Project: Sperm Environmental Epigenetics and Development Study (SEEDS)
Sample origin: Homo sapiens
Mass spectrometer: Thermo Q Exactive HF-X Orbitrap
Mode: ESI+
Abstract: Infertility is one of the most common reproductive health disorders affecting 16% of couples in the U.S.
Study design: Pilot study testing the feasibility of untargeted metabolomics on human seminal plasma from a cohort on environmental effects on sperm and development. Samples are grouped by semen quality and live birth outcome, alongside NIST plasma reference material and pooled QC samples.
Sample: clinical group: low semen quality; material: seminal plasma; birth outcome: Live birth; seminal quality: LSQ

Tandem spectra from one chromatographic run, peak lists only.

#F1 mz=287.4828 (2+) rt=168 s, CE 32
mass         int [%]
70.0653      18
84.0444      19
86.0966      21
112.0870     11
166.1142     11
175.1196     13
221.6299     16
222.1242     11
222.6581     14
230.6351     100
231.1365     20
248.6477     12
278.1725     13
278.6663     9

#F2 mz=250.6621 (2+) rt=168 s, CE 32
mass         int [%]
72.0811      100
80.8044      22
84.0444      42
136.0783     26
139.0994     22
188.9709     36
206.9813     75
216.1234     57
218.9847     32
232.0734     52
233.1486     26
234.8696     23
236.9954     57

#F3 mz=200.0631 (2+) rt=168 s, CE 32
mass         int [%]
84.0442      20
85.0283      13
86.0963      17
98.0969      64
128.1071     29
144.0663     27
153.0551     13
154.0866     13
154.1596     18
164.5624     20
182.1179     15
183.9125     100
185.9692     15
201.9223     40

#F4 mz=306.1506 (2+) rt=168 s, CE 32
mass         int [%]
70.0653      7
112.0867     5
174.0387     100
219.5918     7
240.6026     10
288.6340     4
297.1468     7
297.6378     18
298.1385     5
306.1517     58
324.0992     4

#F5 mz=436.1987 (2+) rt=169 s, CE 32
mass         int [%]
72.0809      7
110.0714     98
187.1080     19
239.1512     6
312.1671     9
369.6801     36
370.1801     11
378.6855     20
383.6778     18
392.6826     8
427.1933     19
427.6931     8
436.1989     100
629.2891     9

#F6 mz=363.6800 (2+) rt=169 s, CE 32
mass         int [%]
84.0445      100
101.0710     22
102.0551     14
110.0715     84
130.0500     77
147.0767     77
178.1342     15
223.1553     49
241.0821     28
251.1500     54
346.1615     22
365.1933     17
434.2150     16
452.2262     18

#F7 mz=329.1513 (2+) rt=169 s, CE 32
mass         int [%]
60.0558      8
70.0653      13
110.0715     100
241.1299     11
262.6324     35
263.1336     7
276.6299     18
285.6353     12
286.1490     12
320.1460     28
320.6456     8
329.1512     59
387.1989     17
415.1938     21

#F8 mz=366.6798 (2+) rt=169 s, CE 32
mass         int [%]
72.0808      33
84.0445      35
84.0811      23
101.0711     19
102.0550     40
110.0714     27
124.0397     20
129.1023     41
141.0661     77
147.1131     19
159.0766     100
187.0717     51
258.1453     30
546.2888     47

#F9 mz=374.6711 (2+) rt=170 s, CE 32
mass         int [%]
110.0715     100
138.0669     5
178.1336     9
223.1556     23
251.1508     18
355.1583     5
366.1596     5
370.1340     8
374.6715     82
483.2161     6
498.1922     26
499.1933     4
611.2785     14

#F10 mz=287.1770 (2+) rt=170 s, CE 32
mass         int [%]
70.0651      10
84.0446      13
86.0964      9
154.0599     5
166.1143     8
175.1201     8
221.6301     7
222.6589     9
230.6351     53
231.1382     11
248.6457     6
278.1741     6
278.6675     13
287.1769     100

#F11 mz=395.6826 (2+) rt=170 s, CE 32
mass         int [%]
72.0807      47
84.0445      35
84.0808      24
102.0546     19
129.1024     100
181.0615     24
239.1512     20
240.1341     31
262.1403     35
337.1524     43
355.1624     26
372.1895     21
373.1740     38
390.1996     19

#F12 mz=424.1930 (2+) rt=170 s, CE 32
mass         int [%]
72.0808      33
84.0445      34
84.0809      24
102.0551     38
110.0719     24
124.0397     18
129.1022     63
141.0660     68
159.0766     100
187.0715     60
240.1356     20
262.1386     30
373.1714     19
661.3151     30

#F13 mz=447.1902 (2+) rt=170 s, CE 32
mass         int [%]
110.0713     15
128.0318     9
187.1085     6
265.0904     3
380.6693     3
389.6765     16
390.1819     4
394.6660     9
395.1704     4
438.1917     5
438.6824     6
447.1903     100
766.3469     4
871.3810     3

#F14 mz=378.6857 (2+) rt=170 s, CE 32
mass         int [%]
72.0809      18
110.0715     97
239.1509     17
256.1770     6
312.1667     52
312.6687     12
326.1641     23
326.6655     7
335.1698     15
369.6800     34
370.1795     10
378.6855     100
486.2665     11
514.2626     15

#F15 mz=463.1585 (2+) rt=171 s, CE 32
mass         int [%]
110.0714     100
136.0501     22
164.0463     18
275.0212     19
387.6324     23
396.6403     82
397.1405     26
410.1322     22
410.6358     54
425.1240     26
431.6539     18
454.1510     43
454.6496     18
463.1568     82

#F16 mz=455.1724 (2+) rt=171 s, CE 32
mass         int [%]
110.0714     36
367.1299     8
380.1393     7
388.6513     14
389.1523     7
394.1402     6
397.6575     8
402.6506     26
403.1492     10
409.1556     7
411.6565     8
446.1684     15
446.6632     12
455.1721     100

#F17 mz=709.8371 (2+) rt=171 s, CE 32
mass         int [%]
105.0652     16
110.0712     18
129.1027     13
167.0930     4
181.0590     6
200.1057     5
216.0988     20
261.1549     6
266.1638     4
287.1339     6
700.8292     11
701.3307     6
709.8394     100
875.4500     4

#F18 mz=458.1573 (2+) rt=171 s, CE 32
mass         int [%]
72.0812      36
84.0806      49
110.0711     100
302.8187     30
373.6272     90
382.6340     44
387.6291     45
396.6318     41
403.3343     29
417.1516     64
426.1516     46
439.1792     45
449.1629     51
449.6598     53

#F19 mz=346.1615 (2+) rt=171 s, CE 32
mass         int [%]
84.0442      70
84.0810      24
86.0966      27
88.0397      27
110.0713     100
129.1028     20
130.0498     26
203.6135     19
223.1561     29
241.0823     37
251.1509     37
337.6536     19
346.1649     28
365.1943     21

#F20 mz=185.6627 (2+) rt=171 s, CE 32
mass         int [%]
58.0655      7
70.0651      8
84.0446      10
84.0808      8
85.0761      18
86.0966      6
112.1122     100
126.0551     42
129.1387     28
130.1235     7
138.0545     8
144.0652     8
157.0981     8
158.1180     76

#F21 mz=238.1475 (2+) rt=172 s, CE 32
mass         int [%]
56.0498      10
74.0601      49
84.0445      30
84.0808      32
86.0965      100
129.1024     55
132.1009     16
176.1071     10
206.6336     13
212.1390     9
220.0968     15
230.1503     24
344.1919     19
374.2371     17

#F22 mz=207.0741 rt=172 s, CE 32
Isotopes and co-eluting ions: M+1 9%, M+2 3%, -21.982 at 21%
mass         int [%]
84.9599      3
104.1069     1
128.9850     1
146.9677     1
146.9964     1
161.0135     1
165.0076     2
170.9972     2
174.9911     1
178.9564     1
179.0225     1
189.0074     5
192.9715     1
207.0741     100

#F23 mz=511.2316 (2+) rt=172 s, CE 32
mass         int [%]
112.0870     6
125.0710     7
143.0815     6
171.0765     4
173.0923     12
175.1190     15
183.0765     6
201.0868     5
331.2197     4
432.7118     5
474.2311     33
474.7320     13
489.2364     100
489.7374     39

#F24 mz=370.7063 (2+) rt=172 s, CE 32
mass         int [%]
84.0808      7
85.0761      42
86.0960      5
110.0715     14
112.1122     73
113.1153     4
129.1389     81
130.1425     4
158.1176     17
213.2076     43
214.2103     4
242.1864     100
243.1888     8
370.7079     8

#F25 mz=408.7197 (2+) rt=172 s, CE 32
mass         int [%]
70.0653      10
84.0445      23
86.0965      18
102.0551     15
112.0871     9
133.0610     8
271.1636     7
286.1513     9
335.6854     8
351.6986     16
364.2137     9
400.2071     60
400.7078     20
408.7202     100

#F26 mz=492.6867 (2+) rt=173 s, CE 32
mass         int [%]
84.0442      28
110.0714     33
112.0873     8
156.0765     27
167.0831     8
175.1198     8
195.0765     10
241.0836     15
257.6232     8
377.1829     7
483.6781     11
492.6901     100
514.2417     10
829.2863     8

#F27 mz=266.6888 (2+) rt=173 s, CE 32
mass         int [%]
70.0653      31
84.0445      42
86.0965      43
87.0554      12
88.0395      17
112.0871     25
133.0609     11
263.1487     35
277.1458     100
277.6468     21
319.6907     32
355.2106     13
391.2021     27
414.2111     13

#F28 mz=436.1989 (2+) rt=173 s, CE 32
mass         int [%]
110.0715     71
112.0868     10
187.1067     15
369.6791     29
370.1821     8
378.6880     10
383.6801     13
404.6812     11
413.6870     10
426.6762     10
427.1893     21
427.6853     9
436.1964     100
629.2853     9

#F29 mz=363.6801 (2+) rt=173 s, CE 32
mass         int [%]
70.0651      21
84.0442      100
86.0968      26
102.0555     28
110.0718     76
130.0502     60
147.0760     62
189.0074     23
198.1135     19
223.1591     30
233.1496     55
241.0814     24
251.1505     49
678.6744     19

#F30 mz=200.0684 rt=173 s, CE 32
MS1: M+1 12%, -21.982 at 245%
mass         int [%]
156.0786     100
183.9124     4
200.0683     36
